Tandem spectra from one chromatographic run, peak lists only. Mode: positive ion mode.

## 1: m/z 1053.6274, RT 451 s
top:
549.3010
high:
550.3036
mid:
379.1698 431.8539 527.3174 551.2974
low:
150.9224 345.2819 380.1669 381.1668 541.9527 543.2874 544.2968 548.1575 549.1959 551.0328 552.3168 553.2609 591.3998 661.2131 754.5850 1048.6210

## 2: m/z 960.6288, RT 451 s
top:
455.2983
high:
456.3009 527.3181
mid:
153.1258 286.1801 341.3189 359.2836 379.1707 407.0988 452.2857 456.3672 457.3092 512.3130 528.3264 529.3265 549.2916 550.3238 587.2594 666.1823 668.1779 669.2029 928.7196

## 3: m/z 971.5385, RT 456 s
top:
171.1364 199.1709 293.1230
high:
153.1276 181.1569 217.1803 239.0944 240.0961 257.1002 275.1148 387.3051
mid:
111.0466 127.0635 147.0643 163.1456 172.1375 189.1477 193.0895 199.1945 294.1242 367.1452 369.2983

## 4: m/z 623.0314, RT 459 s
top:
540.0138 623.0267
high:
181.1568 210.1224 351.2996 369.3175 415.9673 477.9942 558.0137 620.4276 620.4551
mid:
269.9444 296.3438 323.2535 353.9531 371.3307 381.3413 414.9591 437.1946 455.9902 559.0202 621.3992

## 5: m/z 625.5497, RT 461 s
top:
622.0288 623.0295
high:
115.0894 624.0346
mid:
111.0443 117.0902 212.9151 239.0882 269.9282 281.2850 312.9476 351.3002 352.2898 361.3324 371.3308 387.3017 396.9475 411.9824 540.0109 558.0114 566.3071 620.7800

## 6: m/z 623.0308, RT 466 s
top:
540.0070 623.0324
high:
115.0869 322.2394 379.1641 415.9598 455.9823 558.0121 563.3184
mid:
179.1744 217.1274 247.9315 274.9304 321.2411 333.2910 393.1893 393.9797 413.9690 477.9886 512.4077 541.0140 619.4324

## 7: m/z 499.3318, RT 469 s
top:
499.3314
mid:
494.0098
low:
107.0856 111.0443 179.1398 184.1712 185.1517 211.1293 300.2818 304.1140 313.3662 316.1240 319.1505 330.2134 353.1383 411.2484 422.0535 451.2675 457.2751 471.3325 480.4868 492.1471

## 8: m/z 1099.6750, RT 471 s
top:
569.3284
high:
570.3314
mid:
171.0650 183.1286 245.0322 270.0901 476.4343 509.3701 532.4020 552.2512 553.3294 554.3294 558.0261 568.9307 569.1536 571.3326 573.6582 575.3194 575.4974 592.1492 780.4396 782.5679

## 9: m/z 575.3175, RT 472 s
top:
379.1707
high:
380.1750
mid:
104.9916 145.1759 183.1986 203.1448 212.1530 215.0998 224.8035 233.1136 241.1115 242.2861 249.1505 264.2658 275.1248 322.2715 380.2358 405.1898 407.1992 477.3850 487.2160 513.0826

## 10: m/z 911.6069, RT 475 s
top:
553.3360
mid:
126.0551 187.1042 245.1908 256.8237 290.9955 325.2794 333.9942 339.2176 340.2911 381.2621 398.1719 404.4081 405.1717 411.7805 413.2864 466.0905 520.3214 554.3382 578.5245 685.4758 775.5987

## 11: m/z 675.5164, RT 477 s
top:
321.2404
high:
322.2426 377.2679
mid:
117.0923 264.2644 305.7072 309.7451 323.2469 333.9866 375.3020 378.2738 379.2690
low:
80.9514 184.0741 280.1592 294.9561 300.8469 320.2209 324.2836 339.2946 381.2913 414.2611

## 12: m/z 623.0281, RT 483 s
top:
115.0881 540.0068 623.0268
high:
116.0952 333.2979 352.2810 369.3102 413.9758 455.9884 475.9913 477.9848 541.9995 558.0197
mid:
123.1176 127.0727 157.0992 194.9089 308.2916 339.1776 351.3019 489.2146 592.5848

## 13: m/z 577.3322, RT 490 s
top:
379.1703
high:
380.1722 407.1996
mid:
94.9750 104.9906 107.0012 127.0771 149.0181 149.1287 192.0663 213.0195 233.1744 243.1333 263.1183 275.1279 295.1608 380.2356 381.1757 409.2029 463.2324 475.1852 520.3527

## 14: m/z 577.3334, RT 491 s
top:
379.1702
high:
380.1772 407.2035
mid:
104.9930 109.0985 149.0198 182.1158 215.1048 233.1145 325.1647 352.3877 380.2318 381.1839 383.2029 407.2631 408.2038 420.0423 431.2669 452.3066 514.4025 575.4877 577.3297

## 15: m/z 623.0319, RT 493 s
top:
540.0037 623.0284
high:
115.0873 333.2933 351.3043 369.3115 411.9866 413.9791 454.2410 558.0203
mid:
116.0836 170.9714 247.2528 264.0159 280.3491 322.7463 393.9676 435.9746 474.7438 477.9921 519.2509 540.0756

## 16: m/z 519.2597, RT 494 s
top:
519.2603
mid:
111.0842 118.0839 147.0959 153.0865 199.1781 221.1113 255.9804 260.1725 282.1426 291.1484 307.1087 315.1706 343.3050 356.0581 363.1902 389.3015 391.3123 433.3090 440.2635 501.4471 517.3600

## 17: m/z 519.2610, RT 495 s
top:
519.2625
mid:
163.0773 196.0065 204.1461 215.0552 221.1347 226.1765 259.1577 261.1744 267.1351 291.0023 295.1711 307.1080 315.1173 334.3331 363.1731 364.1831 371.2693 382.8411 393.9194 477.2632 516.3566

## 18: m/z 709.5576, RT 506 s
top:
353.2660 379.2808
high:
380.2835
mid:
184.0746 199.1709 354.2706 355.2753 381.2854
low:
143.1089 147.0669 185.0757 189.2227 198.9534 239.0878 294.1233 294.9318 320.9947 333.9886 378.2984 378.3282 380.3259 383.3141

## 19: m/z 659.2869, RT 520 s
top:
659.2868
mid:
141.0952 183.1235 185.0113 226.7602 229.0951 276.9316 279.1192 282.2764 289.0108 300.0032 312.9569 320.9778 321.0031 333.9908 337.0360 377.9915 413.1175 453.1406 551.3278 583.2514 638.2891

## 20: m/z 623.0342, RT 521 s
top:
115.0880 351.3004 540.0057 623.0362
high:
142.0720 227.9922 237.2198 255.0528 264.2656 306.2953 333.2860 369.3121 371.3220 387.3186 413.9789 475.9864 478.0005 505.2919 540.9986 558.0270
mid:
125.9951 138.0843

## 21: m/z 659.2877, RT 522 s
top:
659.2869
mid:
120.9701 148.0160 235.9483 288.1884 289.0031 299.2669 321.0047 325.2263 333.9823 334.0103 348.8745 356.2948 380.2829 502.4986 520.5261 527.2005 536.5250 556.8020 583.2527 594.9881 638.3118

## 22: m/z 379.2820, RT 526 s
top:
159.0688 172.0772
high:
111.1217 113.0156 123.1197 184.1197 186.0924 264.2716 290.2296
mid:
121.0529 122.1050 133.8379 142.0622 158.0648 174.0861 184.0755 186.1998 190.1674 198.0912 209.9869 214.1221 256.2346

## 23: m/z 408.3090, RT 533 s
top:
182.0872 184.0727
high:
86.0980 109.1091 122.0569 124.9997 135.1152 143.0142 150.0910 166.9871 178.1198 188.9253 194.8703 209.1154 250.1798 250.8480 264.2683 406.3728
mid:
149.0675 154.0054 187.1445 206.1451

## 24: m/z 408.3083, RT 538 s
top:
250.1783
high:
178.1217 206.1513 221.1748
mid:
85.9370 86.1048 94.0256 108.0401 122.0369 122.0607 150.0875 164.1037 164.1299 165.1067 192.1416 236.1586 248.1610 251.1806 264.2630 266.1705 283.2720 406.3288

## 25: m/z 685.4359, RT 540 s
top:
685.4344
mid:
89.0627 111.0820 133.0882 149.1352 175.0580 184.0699 215.9102 246.2410 258.1380 264.2644 277.1827 319.2205 332.3081 371.1239 393.3122 405.3039 411.3175 508.3701 532.3653 549.4928 617.0511

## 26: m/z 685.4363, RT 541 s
top:
685.4318
mid:
111.1156 135.1128 168.0115 168.9294 175.1351 184.0732 198.8612 205.1586 209.0836 253.2716 265.9345 279.2584 309.7625 327.2293 338.2703 355.2821 357.1354 497.2582 525.4670 549.4777 640.2512

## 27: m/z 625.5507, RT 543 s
top:
115.0885 622.0289
high:
237.2192 351.3015 352.2848 369.3099 623.0369
mid:
115.0663 116.1004 146.9704 237.2403 264.2672 333.2892 334.2945 353.2903 370.3165 371.3286 372.3274 387.3235 540.0130 623.3822 625.5534

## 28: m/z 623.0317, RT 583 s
top:
264.2691 351.3008 540.0077 558.0172 623.0311
high:
115.0868 282.2743 306.2866 351.9705 352.2891 369.3167 371.3220 393.9715 455.9870 477.9946 620.3763
mid:
327.3232 413.9846 416.9785 475.9943 567.2496 621.4128

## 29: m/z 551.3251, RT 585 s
top:
551.3257
high:
264.2665 381.2638
mid:
109.1004 132.0934 203.1246 212.0947 249.1093 252.2628 263.8569 269.3094 271.1852 275.1473 282.2795 283.2806 290.1819 363.2511 379.3209 418.9628 489.3103 547.4771 549.3865

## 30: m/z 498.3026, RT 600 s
top:
452.2986 498.3005
high:
453.3038
mid:
86.0993 93.0687 112.0856 132.1004 154.0026 159.0635 187.1667 199.1302 201.1663 229.0796 240.1342 241.1394 242.1539 270.1852 425.8350 427.0295 454.2995 455.2876 490.8071

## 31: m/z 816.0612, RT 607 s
top:
184.0757 186.1251 616.5976
high:
244.1643 273.1897 634.6165 635.6166 796.6655 813.6888
mid:
175.1304 176.1408 208.0015 215.1446 287.2003 317.2173 331.2403 367.2704 636.6101 649.4993 661.4744 797.6722 816.0707

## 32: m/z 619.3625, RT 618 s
top:
208.0434
high:
393.9688 540.0070 558.0176 619.3619
mid:
137.0024 146.0634 157.1067 189.9620 209.0433 264.2724 288.1947 334.9296 338.3360 412.3242 413.9721 455.9951 476.9980 477.9866 478.9876 616.5671 617.4930

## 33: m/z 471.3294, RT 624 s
top:
166.0871
high:
120.0834 471.3256
mid:
81.0695 103.0580 123.0934 146.0563 179.0681 185.0815 190.0316 191.0376 203.1506 208.1047 210.0562 242.2554 247.1466 287.9959 288.1896 289.2082 307.2107 329.2065 373.1758

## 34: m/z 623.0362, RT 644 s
top:
264.2730 369.3129 619.3563 620.3625 623.0300
high:
145.1207 208.0414 250.2687 269.2935 282.9376 351.3039 371.3300 403.4091 477.9887 487.3299 540.0164 602.5840 606.5830 607.5407 620.4187 621.3765 621.4191

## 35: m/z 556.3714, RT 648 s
top:
98.0939 190.9111 270.1816 271.1922 282.2783 355.1995 371.1967 437.3651 450.9422 465.1985 496.8370 554.3491 554.4208 554.5482
high:
124.9995 271.2784 300.2955 311.1847 384.9756 387.1276 433.0192 513.3527

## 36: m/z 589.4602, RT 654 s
top:
587.5474
high:
310.3095
mid:
175.1290 220.1072 274.1660 285.1151 288.0023 309.2206 309.3324 313.2077 314.1054 327.3294 355.3568 385.2993 416.4041 505.3300 514.3755 561.2471 586.5464 586.5994 587.4567 589.4543

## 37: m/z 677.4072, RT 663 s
top:
677.4093
high:
264.2787 674.5099 675.5164
mid:
292.3013 348.3243 415.1998 437.3854 455.2110 472.7182 496.2695 502.5018 549.3488 565.3018 607.3906 609.3371 615.5009 623.9877 656.5588 660.3129 661.6570 675.4417

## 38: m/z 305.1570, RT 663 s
top:
175.0638
high:
146.0550
mid:
104.0485 107.0896 116.9696 119.0881 130.0680 132.0455 134.1047 140.9060 147.0686 149.0938 165.1117 176.0677 180.0826 186.0641 201.0816 202.0835 202.1315 216.1320 286.1823 305.1545

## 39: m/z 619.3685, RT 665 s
top:
619.3680
high:
262.2538 263.2543 264.2722 271.1533 283.2792 295.3219 309.2875 314.0109 317.2103 391.3205 475.9893 477.3075 507.3316 540.0098 558.0272 559.5227 573.3614 617.4144 617.4866 617.5728
mid:
156.2013

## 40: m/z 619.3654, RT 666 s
top:
619.3654
mid:
95.0875 101.0715 218.9236 243.9384 264.2702 280.2727 307.9883 351.9600 399.1530 415.9829 444.2728 474.4151 479.0026 496.0094 531.3895 540.0101 573.3667 587.3178 589.7048 617.4457 617.5799

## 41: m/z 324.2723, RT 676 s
top:
324.2714
high:
159.0688
mid:
99.0157 103.0536 112.0227 131.0541 132.0435 133.0276 146.0323 160.0657 161.0531 163.0217 167.0719 172.0778 175.0635 183.0723 184.0715 185.0870 186.8490 236.0704 251.9227 252.1802

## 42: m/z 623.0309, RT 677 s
top:
115.0849 351.2976
high:
109.1028 116.0987 154.8205 264.2642 282.2831 333.2855 351.2249 352.2855 375.7994 387.3163 540.0005 619.3622 620.3680 621.3639 623.0258
mid:
283.2591 291.9768 413.9946 478.0008 478.9721

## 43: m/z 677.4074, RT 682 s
top:
677.4100
mid:
95.0835 103.0433 175.0054 183.1716 229.0074 232.1254 242.2768 264.2703 292.2975 300.8951 329.1954 330.2494 506.3283 531.0909 577.5019 606.6370 607.4059 617.5597 674.6263 674.6934 675.5038

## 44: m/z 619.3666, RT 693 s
top:
617.3954 619.3681
high:
103.0011 107.0858 186.1245 254.2821 255.1005 263.2511 264.2701 265.2708 336.1937 360.2758 419.9780 477.9860 506.9870 558.4732 559.5166 565.4332 590.3425 601.6155 616.4894 617.3139

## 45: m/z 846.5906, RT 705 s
top:
260.1655
mid:
86.0940 157.1244 157.8754 215.1694 258.1500 258.8608 259.1536 261.1671 262.1655 307.2251 354.9905 723.4670 731.3911 760.4843 761.1697 780.3857 780.5527 843.0975 843.5327 844.0732 844.6855

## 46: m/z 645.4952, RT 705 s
top:
608.4203
mid:
133.0873 156.1765 177.1079 179.0045 186.1244 257.1016 260.1669 264.2731 265.2741 282.2833 313.1838 335.2104 344.2602 407.3684 531.3624 544.9937 577.5032 584.4987 588.5426 609.1968 643.4839

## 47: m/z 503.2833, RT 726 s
top:
503.2833
mid:
82.9478 90.9789 184.8949 212.1010 216.9281 248.9687 279.1689 292.1771 302.1242 357.1881 358.3612 378.9929 388.3492 400.2377 400.8583 416.2422 457.2733 458.2773 461.6983 474.2850 501.3737

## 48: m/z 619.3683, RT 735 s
top:
540.0089 619.3663
high:
192.0365 206.1938 264.2668 573.3466 615.6460 617.3870
mid:
163.1462 280.2531 361.1783 381.8781 401.2570 415.9630 421.1890 434.2081 455.9805 457.9905 473.9913 476.9691 495.2310 558.0298

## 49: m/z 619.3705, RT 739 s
top:
619.3690
mid:
117.0926 125.0176 158.9613 181.9527 260.9985 262.1752 264.2668 273.1868 277.8954 331.9648 333.2046 385.1599 477.9890 539.9969 571.5192 573.6168 574.2120 597.4933 601.5331 607.3635 616.5883

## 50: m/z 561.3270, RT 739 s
top:
561.3239
high:
559.3799 559.5184
mid:
195.1037 201.1641 237.2573 271.1667 281.3024 309.2179 325.8506 330.8482 385.1794 422.2423 477.0605 489.4663 503.2838 511.0327 518.9880 537.4652 555.7711 558.5806 559.3196

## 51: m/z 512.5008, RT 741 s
top:
368.3534 512.4960
high:
80.9515 190.0527 208.8913 248.8999 255.2085 255.2498 271.2909 282.2746 283.1756 283.2847 286.2278 299.3100 310.8943 363.7970 386.8858 386.9914 415.8246 471.3816 494.4923 510.4871

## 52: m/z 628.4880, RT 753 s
top:
560.5011
high:
561.5057
mid:
56.9615 87.0443 115.0889 226.9603 245.0475 287.0212 352.2841 369.3037 447.4071 532.9841 545.7719 559.3813 560.5635 562.5111 626.5477
low:
131.0378 412.4904 471.2456 560.3500 582.4922

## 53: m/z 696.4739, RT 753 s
top:
560.5005
high:
561.5048
mid:
87.0462 101.0652 117.9585 162.0507 203.1276 261.1710 288.1910 311.2842 331.1818 525.2338 559.0966 560.8294 562.5020 617.9099 629.5416 658.3937 693.5554 693.6019 694.4739 694.8962

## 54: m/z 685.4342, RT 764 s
top:
685.4285
mid:
157.1188 205.1154 270.1843 282.2755 300.2877 313.2776 317.2341 337.2794 352.2938 417.2342 537.4065 540.4393 552.3623 560.5043 566.3863 607.5567 629.3516 633.5474 662.0400 681.9611 682.5634

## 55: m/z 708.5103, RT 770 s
top:
551.3305 607.3870 663.4529
high:
495.2637 552.3258 608.3921 664.4543
mid:
164.0104 185.0788 238.7687 340.3319 383.9585 439.2088 496.2712 549.9976 609.3940 639.4921 641.4821 665.4612 705.4272 705.4727 708.5084

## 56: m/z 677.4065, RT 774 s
top:
495.2648 551.3285 607.3900
high:
663.4523
mid:
439.2017 496.2709 552.3301 608.3936 664.4548 677.4078
low:
264.2592 495.3253

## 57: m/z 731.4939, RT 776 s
top:
686.4377 687.4438
mid:
685.4348 688.4480 689.4523
low:
176.1170 184.0792 355.8518 475.3547 552.3215 561.4924 580.2953 614.4814 642.9399 663.4949 664.4397 686.0437 686.3614 690.4399 690.4921 705.4572 727.4974

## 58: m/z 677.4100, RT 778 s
top:
495.2674 551.3286 607.3908
high:
608.3975 663.4534
mid:
439.2034 496.2718 552.3308 664.4615 677.4089
low:
277.2261 440.2029 495.1332 533.2240 538.3965 551.9240 553.3270 561.5070 567.3157 607.4964 609.8833 675.6415

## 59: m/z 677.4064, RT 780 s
top:
551.3271 607.3912
high:
495.2667 552.3328 663.4504
mid:
439.2029 496.2690 608.3925 664.4568 677.4094
low:
101.0634 147.1200 235.0603 261.8014 421.0536 439.2629 449.1080 495.7256 496.1949 525.0250 560.5005 561.4876

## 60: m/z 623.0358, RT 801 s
top:
540.0095 623.0298
high:
95.0914 115.0868 122.9898 143.0974 219.2060 227.9621 247.9911 269.9597 288.9345 332.0200 351.9673 369.3190 373.2335 434.9688 455.9885 475.9962 477.9886 558.0027 558.1346 603.0396

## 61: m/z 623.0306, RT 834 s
top:
540.0070 623.0293
high:
393.9656 455.9901 477.9879 558.0135
mid:
204.9771 250.9138 269.9353 270.9532 289.9440 290.0096 290.9287 309.9550 331.9507 371.9723 395.9736 413.9752 415.9699 441.8662 526.6520 609.6188

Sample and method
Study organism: Homo sapiens
Acquired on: maXis
Preparation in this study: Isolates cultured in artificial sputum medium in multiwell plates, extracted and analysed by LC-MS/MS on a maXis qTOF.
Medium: artificial sputum medium
Material: culture
Title: CF Strains ASM Media
Tags: Cystic Fibrosis, isolates, pathogen
